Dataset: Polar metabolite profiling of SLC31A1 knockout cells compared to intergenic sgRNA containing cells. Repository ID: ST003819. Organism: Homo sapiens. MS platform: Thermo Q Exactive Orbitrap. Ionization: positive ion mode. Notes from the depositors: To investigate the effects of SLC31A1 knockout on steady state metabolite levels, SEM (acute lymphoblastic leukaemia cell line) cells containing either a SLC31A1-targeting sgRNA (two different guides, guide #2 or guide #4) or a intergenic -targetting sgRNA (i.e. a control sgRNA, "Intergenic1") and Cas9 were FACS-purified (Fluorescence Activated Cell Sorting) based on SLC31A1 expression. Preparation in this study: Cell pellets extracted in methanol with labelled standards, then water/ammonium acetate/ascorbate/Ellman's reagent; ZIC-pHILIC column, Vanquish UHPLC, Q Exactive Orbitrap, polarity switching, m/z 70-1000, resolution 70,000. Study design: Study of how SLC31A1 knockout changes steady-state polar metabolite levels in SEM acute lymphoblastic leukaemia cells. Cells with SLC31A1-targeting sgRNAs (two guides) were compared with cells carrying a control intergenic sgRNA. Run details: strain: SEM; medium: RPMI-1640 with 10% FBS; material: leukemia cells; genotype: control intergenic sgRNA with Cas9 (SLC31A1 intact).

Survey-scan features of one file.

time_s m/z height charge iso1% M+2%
236 445.936 6.4e5 - - -
236 229.082 5.0e5 - - -
236 185.056 2.4e5 - - -
236 140.034 2.2e5 - - -
237 268.081 8.1e5 - - -
237 245.065 6.8e5 - - -
237 139.050 6.0e5 - - -
237 140.107 5.6e5 - - -
237 171.070 3.2e5 - - -
238 200.092 1.6e6 1 12 -
238 123.055 1.2e6 - - -
238 240.086 8.8e5 - - -
238 185.089 8.6e5 - - -
238 846.903 4.8e5 - - -
238 111.493 3.5e5 - - -
238 254.066 2.2e5 - - -
238 280.081 2.2e5 - - -
240 214.071 1.8e6 1 11 -
240 445.945 1.7e6 - - -
240 205.090 3.6e5 - - -
240 330.118 2.5e5 - - -
240 259.129 2.2e5 - - -
241 104.070 1.8e6 - - -
241 449.968 1.1e6 - - -
241 242.102 7.7e5 - - -
241 445.728 4.3e5 2 81 -
241 241.150 4.1e5 - - -
241 211.108 4.0e5 - - -
241 175.060 3.0e5 - - -
242 195.076 9.6e5 1 15 -
242 411.944 9.4e5 - - -
242 191.081 4.8e5 - - -
242 446.227 4.5e5 - - -
242 343.113 2.8e5 - - -
243 230.102 7.9e5 - - -
243 276.107 4.8e5 - - -
243 288.107 4.2e5 - - -
243 224.092 3.9e5 - - -
243 502.004 3.1e5 - - -
243 256.045 3.1e5 - - -
243 328.102 2.3e5 - - -
244 316.102 3.5e5 - - -
245 227.102 1.6e6 - - -
245 74.060 7.1e5 - - -
245 283.092 4.5e5 - - -
245 445.721 3.3e5 - - -
245 262.201 3.1e5 - - -
246 139.058 7.6e5 - - -
246 301.102 3.5e5 - - -
246 214.119 2.2e5 - - -
248 189.123 3.9e5 - - -
249 180.087 1.0e6 - - -
249 172.097 4.3e5 - - -
249 151.087 3.4e5 - - -
249 156.077 3.1e5 - - -
249 110.060 2.6e5 - - -
249 445.927 2.3e5 - - -
250 185.044 1.8e6 1 11 -
250 203.103 1.2e6 1 12 -
250 226.118 6.1e5 - - -
250 247.082 3.9e5 - - -
250 112.050 2.3e5 - - -
251 264.107 4.3e5 - - -
251 217.104 2.5e5 - - -
251 109.052 2.5e5 - - -
252 841.947 1.8e6 1 34 28
252 210.076 5.3e5 - - -
252 336.023 4.9e5 - - -
252 304.102 3.0e5 - - -
253 262.092 9.5e5 - - -
255 143.028 4.0e5 - - -
255 337.031 3.9e5 - - -
256 143.075 1.4e6 - - -
256 314.086 1.0e6 1 21 -
256 173.044 5.4e5 - - -
256 175.071 4.7e5 - - -
256 208.154 2.2e5 - - -
257 107.060 6.0e5 - - -
258 272.113 3.5e5 - - -
258 143.067 3.0e5 - - -
258 154.097 2.7e5 - - -
259 143.035 1.4e6 - - -
259 143.092 3.6e5 - - -
259 148.087 2.2e5 - - -
260 143.073 1.0e6 - - -
260 228.098 3.3e5 - - -
260 869.942 3.0e5 - - -
261 220.081 1.5e6 - - -
263 221.059 1.1e6 - - -
263 238.092 7.3e5 - - -
263 97.076 6.2e5 - - -
263 134.081 5.9e5 - - -
263 85.076 5.8e5 - - -
263 94.052 3.7e5 - - -
263 90.108 2.5e5 - - -
263 80.049 2.4e5 - - -
264 179.081 1.3e6 - - -
264 112.039 1.3e6 - - -
264 202.071 1.1e6 - - -
264 96.044 2.3e5 - - -
